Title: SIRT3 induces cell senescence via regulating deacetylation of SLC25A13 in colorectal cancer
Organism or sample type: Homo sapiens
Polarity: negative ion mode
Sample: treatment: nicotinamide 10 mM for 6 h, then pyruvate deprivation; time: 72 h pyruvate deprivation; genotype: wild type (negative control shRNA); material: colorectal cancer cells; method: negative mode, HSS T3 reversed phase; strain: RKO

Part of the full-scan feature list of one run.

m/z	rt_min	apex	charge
570.275	10.46	1.5e5	-
91.028	10.48	3.0e5	-
248.096	10.50	1.3e6	-
255.116	10.50	6.3e5	-
241.071	10.50	4.6e5	-
114.054	10.50	1.5e5	-
311.092	10.51	5.1e5	-
201.148	10.51	1.5e5	-
113.987	10.51	1.5e5	-
255.065	10.53	6.1e5	-
227.127	10.53	4.7e5	-
253.143	10.53	2.2e5	-
124.075	10.53	1.6e5	-
117.017	10.55	2.0e6	-
443.169	10.55	7.0e5	-
170.063	10.55	2.3e5	-
221.080	10.55	1.8e5	-
228.993	10.55	1.7e5	-
313.164	10.55	1.5e5	-
244.136	10.58	1.9e6	-
479.295	10.58	1.1e6	-
510.318	10.58	3.5e5	-
431.227	10.58	2.7e5	-
254.175	10.59	3.4e5	-
226.068	10.59	2.1e5	-
248.079	10.61	9.4e5	-
459.165	10.61	1.7e5	-
181.972	10.63	2.7e5	-
597.302	10.64	2.0e6	-
192.927	10.64	1.2e6	-
165.977	10.64	1.2e6	-
301.164	10.64	2.1e5	-
285.206	10.66	5.7e5	-
154.989	10.66	2.6e5	-
859.526	10.66	1.7e5	-
443.169	10.68	1.8e6	1
489.175	10.68	1.4e6	1
183.003	10.68	5.9e5	-
91.028	10.68	2.6e5	-
482.173	10.68	1.9e5	-
